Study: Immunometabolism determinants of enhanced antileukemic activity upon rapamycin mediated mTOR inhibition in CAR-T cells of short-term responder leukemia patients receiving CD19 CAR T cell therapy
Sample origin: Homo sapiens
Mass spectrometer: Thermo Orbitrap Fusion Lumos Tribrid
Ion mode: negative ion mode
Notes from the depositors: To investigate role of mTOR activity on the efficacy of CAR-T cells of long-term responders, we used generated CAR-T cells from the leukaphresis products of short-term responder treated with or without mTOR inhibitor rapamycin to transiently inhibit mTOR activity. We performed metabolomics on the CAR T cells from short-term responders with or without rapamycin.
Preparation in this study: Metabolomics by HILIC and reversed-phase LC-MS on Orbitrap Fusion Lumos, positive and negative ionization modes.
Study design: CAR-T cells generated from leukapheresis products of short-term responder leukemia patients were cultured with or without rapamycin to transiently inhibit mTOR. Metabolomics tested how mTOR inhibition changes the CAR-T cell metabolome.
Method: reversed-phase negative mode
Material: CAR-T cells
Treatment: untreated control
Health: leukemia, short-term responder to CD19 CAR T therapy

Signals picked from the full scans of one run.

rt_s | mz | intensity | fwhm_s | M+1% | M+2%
798 | 344.9793 | 2.3e5 | 7 | - | -
798 | 341.1604 | 1.9e5 | 3 | - | -
798 | 505.0497 | 1.7e5 | 5 | - | -
798 | 259.1186 | 1.6e5 | 7 | - | -
799 | 359.0138 | 6.1e5 | 54 | - | -
799 | 417.0365 | 4.3e5 | 69 | - | -
799 | 371.0321 | 2.6e5 | 53 | - | -
799 | 365.0407 | 1.8e5 | 12 | - | -
799 | 257.1757 | 1.7e5 | 4 | - | -
799 | 455.0526 | 1.7e5 | 7 | - | -
799 | 475.1973 | 3.4e5 | 7 | - | -
799 | 587.0355 | 1.8e5 | 4 | - | -
799 | 248.0800 | 1.5e5 | 3 | - | -
800 | 399.0261 | 6.6e5 | 52 | - | -
800 | 401.0418 | 5.5e5 | 54 | - | -
800 | 389.0228 | 4.9e5 | 53 | - | -
801 | 345.0166 | 6.3e5 | 61 | - | -
801 | 391.0202 | 4.9e5 | 49 | - | -
801 | 383.0316 | 3.5e5 | 55 | - | -
801 | 405.0361 | 2.6e5 | 37 | - | -
801 | 382.9951 | 7.1e5 | 56 | - | -
801 | 351.0258 | 3.4e5 | 57 | - | -
802 | 297.1531 | 6.8e5 | 45 | - | -
802 | 392.9801 | 4.1e5 | 26 | - | -
802 | 299.1500 | 2.4e5 | 5 | - | -
802 | 320.9791 | 2.1e5 | 7 | - | -
802 | 548.9999 | 1.9e5 | 4 | - | -
802 | 447.0468 | 1.8e5 | 38 | - | -
802 | 627.0294 | 1.8e5 | 3 | - | -
802 | 557.0446 | 1.8e5 | 4 | - | -
803 | 424.9865 | 4.6e5 | 40 | - | -
803 | 492.1560 | 3.9e5 | 4 | - | -
803 | 471.0464 | 2.8e5 | 40 | - | -
803 | 445.0487 | 2.5e5 | 43 | - | -
803 | 349.0114 | 7.1e5 | 118 | - | -
803 | 344.9980 | 6.6e5 | 63 | - | -
803 | 396.9917 | 6.4e5 | 55 | - | -
803 | 236.9958 | 6.2e5 | 69 | - | -
803 | 431.0327 | 5.9e5 | 58 | - | -
803 | 457.0301 | 5.9e5 | 57 | - | -
803 | 411.0267 | 5.3e5 | 52 | - | -
803 | 509.0432 | 3.8e5 | 86 | - | -
803 | 547.0409 | 2.8e5 | 43 | - | -
803 | 575.0350 | 2.7e5 | 15 | - | -
803 | 402.9836 | 2.5e5 | 19 | - | -
803 | 581.0253 | 2.3e5 | 2 | - | -
804 | 364.9852 | 4.0e5 | 60 | - | -
804 | 413.0420 | 3.4e5 | 54 | - | -
805 | 381.0174 | 7.3e5 | 102 | - | -
805 | 443.0332 | 3.9e5 | 64 | - | -
805 | 410.9896 | 3.8e5 | 61 | - | -
805 | 411.0460 | 3.6e5 | 49 | - | -
805 | 443.0524 | 2.4e5 | 37 | - | -
805 | 390.9836 | 2.4e5 | 28 | - | -
805 | 336.9731 | 2.2e5 | 6 | - | -
805 | 776.5444 | 2.0e5 | 6 | - | -
805 | 401.0228 | 6.2e5 | 50 | - | -
805 | 235.1704 | 3.7e5 | 4 | - | -
805 | 248.0799 | 2.1e5 | 4 | - | -
806 | 341.2333 | 3.3e5 | 10 | - | -
806 | 403.0384 | 2.7e5 | 44 | - | -
807 | 387.0073 | 6.7e5 | 50 | - | -
807 | 269.0022 | 5.7e5 | 226 | - | -
807 | 363.0271 | 4.4e5 | 119 | - | -
807 | 449.0430 | 4.1e5 | 58 | - | -
807 | 325.2021 | 2.4e5 | 6 | - | -
807 | 351.2176 | 4.3e5 | 3 | - | -
807 | 514.9957 | 1.9e5 | 4 | - | -
808 | 377.0044 | 7.4e5 | 57 | - | -
808 | 421.1554 | 7.3e5 | 4 | - | -
808 | 271.1913 | 6.2e5 | 5 | - | -
808 | 377.0230 | 5.4e5 | 62 | - | -
808 | 423.0271 | 3.9e5 | 56 | - | -
808 | 441.0363 | 3.8e5 | 69 | - | -
808 | 481.0492 | 3.7e5 | 50 | - | -
808 | 258.9812 | 2.5e5 | 3 | - | -
808 | 425.0424 | 2.3e5 | 12 | - | -
808 | 601.0309 | 1.9e5 | 6 | - | -
808 | 593.0252 | 1.9e5 | 8 | - | -
808 | 357.0348 | 1.9e5 | 6 | - | -
808 | 429.0365 | 5.0e5 | 64 | - | -
808 | 421.0294 | 5.0e5 | 44 | - | -
808 | 378.9831 | 2.3e5 | 36 | - | -
808 | 484.9866 | 2.3e5 | 17 | - | -
808 | 463.0590 | 2.1e5 | 5 | - | -
809 | 400.9862 | 4.0e5 | 46 | - | -
809 | 415.0387 | 3.0e5 | 45 | - | -
809 | 394.9951 | 6.7e5 | 57 | - | -
809 | 323.1503 | 3.4e5 | 3 | - | -
809 | 295.1552 | 2.6e5 | 3 | - | -
809 | 414.9839 | 1.9e5 | 5 | - | -
810 | 489.0365 | 4.5e5 | 67 | - | -
810 | 521.0429 | 3.8e5 | 69 | - | -
810 | 437.0424 | 2.4e5 | 26 | - | -
810 | 500.2779 | 2.4e5 | 4 | - | -
810 | 536.9992 | 1.9e5 | 3 | - | -
811 | 509.0237 | 5.8e5 | 56 | - | -
811 | 327.2178 | 2.3e5 | 5 | - | -
811 | 449.0235 | 7.3e5 | 56 | - | -
811 | 427.0206 | 6.9e5 | 60 | - | -
811 | 447.0642 | 2.5e5 | 27 | - | -
811 | 581.0245 | 2.4e5 | 5 | - | -
811 | 491.0533 | 2.3e5 | 47 | - | -
811 | 547.0021 | 2.2e5 | 9 | - | -
811 | 619.0208 | 2.0e5 | 9 | - | -
812 | 409.0300 | 4.5e5 | 56 | - | -
812 | 609.0382 | 2.3e5 | 25 | - | -
812 | 583.0013 | 1.8e5 | 5 | - | -
813 | 407.0141 | 6.2e5 | 59 | - | -
813 | 130.9926 | 2.2e5 | 22 | - | -
813 | 459.2027 | 2.2e5 | 2 | - | -
813 | 479.0520 | 2.1e5 | 3 | - | -
813 | 463.0588 | 1.7e5 | 3 | - | -
813 | 249.1496 | 3.0e5 | 3 | - | -
813 | 255.1965 | 2.7e5 | 5 | - | -
813 | 423.0458 | 2.1e5 | 37 | - | -
814 | 475.0394 | 3.8e5 | 54 | - | -
814 | 475.0205 | 6.9e5 | 65 | - | -
814 | 481.0298 | 5.7e5 | 64 | - | -
814 | 433.0482 | 4.9e5 | 53 | - | -
814 | 235.1340 | 2.7e5 | 2 | - | -
814 | 311.1866 | 2.5e5 | 3 | - | -
815 | 507.0269 | 5.5e5 | 67 | - | -
815 | 412.9863 | 4.0e5 | 46 | - | -
815 | 455.0335 | 3.8e5 | 58 | - | -
815 | 569.0445 | 2.0e5 | 8 | - | -
815 | 463.0394 | 3.9e5 | 51 | - | -
815 | 243.1602 | 1.9e5 | 4 | - | -
816 | 451.0207 | 6.1e5 | 67 | - | -
816 | 263.1287 | 3.7e5 | 3 | - | -
816 | 493.0492 | 3.4e5 | 69 | - | -
816 | 465.0547 | 3.3e5 | 62 | - | -
816 | 627.0282 | 2.4e5 | 24 | - | -
816 | 575.0345 | 2.2e5 | 5 | - | -
817 | 429.0174 | 7.4e5 | 59 | - | -
817 | 409.0113 | 7.1e5 | 54 | - | -
817 | 427.0019 | 6.5e5 | 64 | - | -
817 | 340.9848 | 5.9e5 | 27 | - | -
817 | 360.9915 | 5.9e5 | 35 | - | -
817 | 263.1652 | 5.2e5 | 3 | - | -
817 | 433.0296 | 5.0e5 | 52 | - | -
817 | 356.9791 | 4.3e5 | 25 | - | -
817 | 523.0397 | 4.1e5 | 54 | - | -
817 | 453.0361 | 3.8e5 | 52 | - | -
817 | 531.0462 | 3.2e5 | 55 | - | -
817 | 587.0353 | 2.6e5 | 7 | - | -
817 | 477.0548 | 2.5e5 | 26 | - | -
817 | 206.9882 | 2.3e5 | 7 | - | -
817 | 320.9789 | 2.3e5 | 9 | - | -
817 | 395.0138 | 7.4e5 | 66 | - | -
817 | 461.0240 | 5.6e5 | 67 | - | -
817 | 499.0399 | 4.8e5 | 53 | - | -
817 | 477.0369 | 4.6e5 | 94 | - | -
817 | 371.0659 | 4.6e5 | 6 | - | -
817 | 461.0431 | 4.2e5 | 52 | - | -
817 | 495.0454 | 4.1e5 | 50 | - | -
817 | 487.0400 | 3.3e5 | 65 | - | -
817 | 368.9793 | 2.9e5 | 38 | - | -
817 | 541.0502 | 2.8e5 | 56 | - | -
818 | 439.0201 | 6.9e5 | 45 | - | -
818 | 388.9855 | 6.2e5 | 26 | - | -
818 | 488.9985 | 6.2e5 | 56 | - | -
818 | 473.0239 | 5.5e5 | 59 | - | -
818 | 441.0179 | 5.1e5 | 73 | - | -
818 | 491.0333 | 4.9e5 | 60 | - | -
818 | 549.0371 | 4.3e5 | 57 | - | -
818 | 329.2335 | 3.0e5 | 15 | - | -
818 | 315.2542 | 2.9e5 | 4 | - | -
818 | 435.0452 | 2.4e5 | 34 | - | -
818 | 513.0554 | 2.3e5 | 25 | - | -
818 | 259.1187 | 2.0e5 | 7 | - | -
818 | 826.5596 | 1.9e5 | 6 | - | -
818 | 623.0337 | 1.7e5 | 4 | - | -
818 | 469.0110 | 6.7e5 | 63 | - | -
818 | 425.0051 | 6.2e5 | 57 | - | -
818 | 483.0271 | 4.8e5 | 75 | - | -
819 | 452.9984 | 7.3e5 | 44 | - | -
819 | 513.0358 | 5.1e5 | 49 | - | -
819 | 567.0272 | 4.6e5 | 57 | - | -
819 | 505.0308 | 4.0e5 | 64 | - | -
819 | 473.0429 | 3.3e5 | 56 | - | -
819 | 727.0782 | 2.8e5 | 2 | - | -
819 | 485.0429 | 2.7e5 | 56 | - | -
819 | 519.0464 | 2.2e5 | 10 | - | -
819 | 557.0620 | 2.2e5 | 9 | - | -
819 | 447.0455 | 2.2e5 | 16 | - | -
820 | 465.0366 | 3.5e5 | 83 | - | -
820 | 448.9864 | 3.2e5 | 57 | - | -
820 | 328.9856 | 2.4e5 | 13 | - | -
820 | 416.9806 | 2.1e5 | 6 | - | -
821 | 479.0144 | 6.5e5 | 67 | - | -
821 | 480.9923 | 4.2e5 | 56 | - | -
821 | 498.2630 | 2.7e5 | 2 | - | -
821 | 215.1651 | 2.3e5 | 2 | - | -
821 | 218.9884 | 2.1e5 | 7 | - | -
821 | 273.1343 | 1.9e5 | 4 | - | -
822 | 311.2230 | 5.5e5 | 10 | - | -
822 | 571.0401 | 3.4e5 | 62 | - | -
822 | 583.0214 | 1.9e5 | 11 | - | -
822 | 414.9832 | 2.4e5 | 14 | - | -
822 | 455.0522 | 1.9e5 | 4 | - | -
823 | 581.0055 | 2.5e5 | 13 | - | -
823 | 499.0204 | 6.4e5 | 60 | - | -
823 | 471.0267 | 5.3e5 | 52 | - | -
823 | 599.0344 | 3.3e5 | 68 | - | -
823 | 525.0555 | 3.0e5 | 56 | - | -
823 | 524.2783 | 2.4e5 | 11 | - | -
823 | 633.0364 | 2.1e5 | 8 | - | -
823 | 258.9813 | 2.1e5 | 6 | - | -
824 | 432.9924 | 6.8e5 | 48 | - | -
824 | 404.9987 | 6.2e5 | 59 | - | -
824 | 473.2821 | 6.0e5 | 65 | - | -
824 | 517.0108 | 5.9e5 | 58 | - | -
824 | 507.0078 | 5.4e5 | 57 | - | -
824 | 420.9924 | 5.1e5 | 52 | - | -
824 | 299.2230 | 4.8e5 | 6 | - | -
824 | 525.0363 | 3.8e5 | 60 | - | -
824 | 553.0497 | 2.6e5 | 26 | - | -
824 | 529.0490 | 2.4e5 | 7 | - | -
824 | 484.9862 | 2.2e5 | 3 | - | -
824 | 605.0250 | 2.1e5 | 3 | - | -
824 | 577.0497 | 2.1e5 | 8 | - | -
824 | 464.9985 | 6.3e5 | 48 | - | -
824 | 438.9829 | 2.3e5 | 31 | - | -
824 | 474.9828 | 2.0e5 | 8 | - | -
824 | 297.0165 | 1.8e5 | 4 | - | -
825 | 493.0300 | 5.2e5 | 61 | - | -
825 | 575.0530 | 3.2e5 | 58 | - | -
825 | 402.9835 | 2.1e5 | 10 | - | -
826 | 515.0514 | 4.8e5 | 61 | - | -
826 | 277.1443 | 4.3e5 | 5 | - | -
826 | 516.9923 | 2.8e5 | 62 | - | -
826 | 282.0981 | 2.5e5 | 2 | - | -
826 | 560.9981 | 1.9e5 | 3 | - | -
826 | 506.9889 | 3.2e5 | 54 | - | -
826 | 603.0080 | 3.0e5 | 30 | - | -
826 | 492.9926 | 3.0e5 | 83 | - | -
826 | 497.0424 | 3.0e5 | 58 | - | -
826 | 507.0456 | 2.6e5 | 54 | - | -
826 | 548.9988 | 2.6e5 | 27 | - | -
826 | 647.0144 | 2.4e5 | 5 | - | -
826 | 460.9864 | 2.3e5 | 28 | - | -
826 | 178.9933 | 1.8e5 | 5 | - | -
826 | 270.9813 | 1.7e5 | 6 | - | -
827 | 459.0271 | 5.3e5 | 65 | - | -
827 | 475.0015 | 5.1e5 | 58 | - | -
827 | 491.0145 | 6.0e5 | 61 | - | -
827 | 376.9852 | 4.7e5 | 31 | - | -
827 | 515.0329 | 4.3e5 | 47 | - | -
827 | 315.2543 | 3.5e5 | 5 | - | -
827 | 392.9797 | 2.3e5 | 11 | - | -
828 | 459.0084 | 6.1e5 | 64 | - | -
828 | 539.0336 | 4.3e5 | 62 | - | -
828 | 621.0376 | 2.7e5 | 34 | - | -
828 | 681.0366 | 2.5e5 | 2 | - | -
828 | 517.0486 | 2.4e5 | 15 | - | -
828 | 188.9978 | 1.8e5 | 6 | - | -
828 | 523.0211 | 4.9e5 | 67 | - | -
828 | 283.1913 | 4.8e5 | 5 | - | -
828 | 541.0303 | 4.3e5 | 58 | - | -
828 | 589.0307 | 3.8e5 | 64 | - | -
828 | 649.0310 | 2.4e5 | 11 | - | -
828 | 166.9935 | 2.4e5 | 9 | - | -
828 | 209.0038 | 2.1e5 | 11 | - | -
829 | 437.0047 | 6.5e5 | 60 | - | -
829 | 543.0272 | 4.4e5 | 60 | - | -
829 | 497.0608 | 2.5e5 | 45 | - | -
829 | 609.0384 | 2.9e5 | 2 | - | -
830 | 511.0204 | 6.5e5 | 51 | - | -
830 | 489.0174 | 6.0e5 | 60 | - | -
830 | 533.0238 | 4.6e5 | 61 | - | -
830 | 275.1651 | 4.4e5 | 3 | - | -
830 | 503.0335 | 4.2e5 | 51 | - | -
830 | 571.0012 | 3.1e5 | 53 | - | -
830 | 390.9825 | 2.8e5 | 31 | - | -
830 | 547.0396 | 2.7e5 | 29 | - | -
830 | 486.9828 | 1.9e5 | 6 | - | -
830 | 530.9890 | 1.8e5 | 4 | - | -
830 | 265.0101 | 1.8e5 | 5 | - | -
831 | 563.0330 | 4.4e5 | 49 | - | -
831 | 577.0108 | 4.1e5 | 50 | - | -
831 | 575.0336 | 3.1e5 | 45 | - | -
831 | 607.0212 | 2.9e5 | 52 | - | -
831 | 518.9890 | 2.8e5 | 38 | - | -
831 | 585.0372 | 2.5e5 | 22 | - | -
831 | 597.0556 | 2.4e5 | 40 | - | -
831 | 287.2227 | 2.0e5 | 3 | - | -
831 | 484.9860 | 2.0e5 | 11 | - | -
831 | 369.2645 | 2.1e5 | 5 | - | -
831 | 462.9828 | 2.1e5 | 12 | - | -
832 | 485.0045 | 6.8e5 | 56 | - | -
832 | 529.0109 | 6.5e5 | 50 | - | -
832 | 549.0172 | 6.0e5 | 50 | - | -
832 | 442.9957 | 5.5e5 | 52 | - | -
832 | 501.0176 | 5.3e5 | 69 | - | -
832 | 543.0462 | 4.5e5 | 54 | - | -
832 | 526.9952 | 3.8e5 | 59 | - | -
832 | 617.0245 | 3.8e5 | 62 | - | -
832 | 573.0369 | 3.6e5 | 53 | - | -
832 | 643.0403 | 3.0e5 | 59 | - | -
832 | 609.0173 | 2.7e5 | 94 | - | -
832 | 216.8537 | 2.6e5 | 110 | - | -
832 | 605.0435 | 2.5e5 | 13 | - | -
832 | 557.0430 | 2.4e5 | 31 | - | -
832 | 477.0549 | 2.4e5 | 5 | - | -
832 | 194.9883 | 2.0e5 | 6 | - | -
832 | 641.0242 | 1.8e5 | 5 | - | -
832 | 531.0267 | 6.1e5 | 51 | - | -
832 | 509.0047 | 5.9e5 | 50 | - | -
832 | 662.3316 | 3.9e5 | 4 | - | -
832 | 581.0437 | 3.5e5 | 58 | - | -
832 | 422.9897 | 3.4e5 | 64 | - | -
832 | 450.9829 | 2.9e5 | 36 | - | -
832 | 471.0455 | 2.4e5 | 27 | - | -
832 | 218.9884 | 2.2e5 | 4 | - | -
832 | 583.0205 | 2.1e5 | 4 | - | -
833 | 527.0517 | 3.2e5 | 46 | - | -
833 | 555.0461 | 2.8e5 | 34 | - | -
833 | 505.0491 | 2.7e5 | 35 | - | -
833 | 176.9979 | 1.9e5 | 8 | - | -
834 | 539.0146 | 4.9e5 | 63 | - | -
834 | 639.0280 | 2.8e5 | 13 | - | -
834 | 291.1603 | 4.5e5 | 4 | - | -
834 | 545.0620 | 1.9e5 | 4 | - | -
835 | 567.0462 | 2.3e5 | 4 | - | -
835 | 679.0205 | 2.2e5 | 7 | - | -
836 | 581.0235 | 4.3e5 | 46 | - | -
836 | 535.0398 | 3.3e5 | 52 | - | -
836 | 547.0582 | 3.2e5 | 53 | - | -
836 | 315.2543 | 2.9e5 | 4 | - | -
836 | 587.0341 | 2.7e5 | 39 | - | -
836 | 595.0401 | 2.5e5 | 45 | - | -
836 | 244.9848 | 2.4e5 | 3 | - | -
836 | 470.9887 | 4.2e5 | 40 | - | -
836 | 171.0663 | 2.0e5 | 5 | - | -
837 | 454.9954 | 4.8e5 | 51 | - | -
837 | 567.0073 | 4.5e5 | 43 | - | -
837 | 502.9952 | 4.4e5 | 49 | - | -
837 | 524.9986 | 3.8e5 | 57 | - | -
837 | 538.9954 | 2.9e5 | 74 | - | -
837 | 625.0501 | 2.7e5 | 44 | - | -
837 | 583.0203 | 2.5e5 | 25 | - | -
837 | 486.9825 | 2.0e5 | 11 | - | -
837 | 832.5983 | 1.9e5 | 3 | - | -
837 | 521.0238 | 5.0e5 | 50 | - | -
837 | 571.0207 | 3.9e5 | 55 | - | -
837 | 697.0465 | 1.8e5 | 5 | - | -
838 | 487.0016 | 4.9e5 | 64 | - | -
838 | 513.0552 | 2.0e5 | 5 | - | -
838 | 218.9884 | 1.8e5 | 5 | - | -
839 | 325.2386 | 4.2e5 | 7 | - | -
839 | 331.9291 | 3.8e5 | 3 | - | -
839 | 589.0112 | 3.3e5 | 56 | - | -
839 | 333.9261 | 3.3e5 | 3 | - | -
839 | 145.0506 | 2.2e5 | 11 | - | -
839 | 188.9979 | 2.1e5 | 6 | - | -
839 | 687.5444 | 1.8e5 | 4 | - | -
839 | 520.9851 | 1.8e5 | 10 | - | -
839 | 561.0173 | 4.5e5 | 55 | - | -
839 | 547.0013 | 4.2e5 | 49 | - | -
839 | 591.0274 | 3.4e5 | 63 | - | -
839 | 557.0047 | 3.3e5 | 64 | - | -
839 | 647.0151 | 2.8e5 | 16 | - | -
839 | 426.9830 | 2.6e5 | 42 | - | -
839 | 645.0361 | 2.3e5 | 7 | - | -
840 | 553.0303 | 4.1e5 | 37 | - | -
840 | 551.0143 | 3.8e5 | 61 | - | -
840 | 482.9889 | 3.8e5 | 54 | - | -
840 | 563.0527 | 3.0e5 | 29 | - | -
840 | 675.0459 | 3.0e5 | 127 | - | -
840 | 641.0240 | 2.5e5 | 6 | - | -
840 | 569.0040 | 2.4e5 | 25 | - | -
840 | 671.0349 | 2.2e5 | 6 | - | -
841 | 528.9919 | 2.6e5 | 44 | - | -
841 | 560.9979 | 2.5e5 | 47 | - | -
841 | 647.0514 | 2.4e5 | 7 | - | -
841 | 277.1443 | 3.9e5 | 3 | - | -
841 | 542.9890 | 2.0e5 | 8 | - | -
842 | 271.2277 | 5.2e5 | 8 | - | -
842 | 621.0173 | 2.1e5 | 5 | - | -
842 | 595.0012 | 2.1e5 | 17 | - | -
842 | 559.0204 | 5.2e5 | 55 | - | -
842 | 545.0047 | 4.7e5 | 54 | - | -
842 | 535.0013 | 4.3e5 | 54 | - | -
842 | 545.0427 | 4.1e5 | 49 | - | -
842 | 693.0362 | 3.6e5 | 17 | - | -
842 | 683.0328 | 3.2e5 | 46 | - | -
842 | 537.0373 | 3.2e5 | 76 | - | -
842 | 565.0305 | 3.1e5 | 76 | - | -
842 | 605.0043 | 2.7e5 | 41 | - | -
842 | 402.9830 | 2.0e5 | 22 | - | -
842 | 462.9830 | 1.9e5 | 5 | - | -
843 | 242.9865 | 5.2e5 | 62 | - | -
843 | 283.1913 | 3.7e5 | 5 | - | -
843 | 599.0139 | 3.3e5 | 54 | - | -
843 | 562.9947 | 2.6e5 | 36 | - | -
843 | 703.0403 | 2.3e5 | 6 | - | -
843 | 244.9847 | 2.1e5 | 23 | - | -
844 | 494.9890 | 2.9e5 | 48 | - | -
844 | 679.0567 | 2.5e5 | 6 | - | -
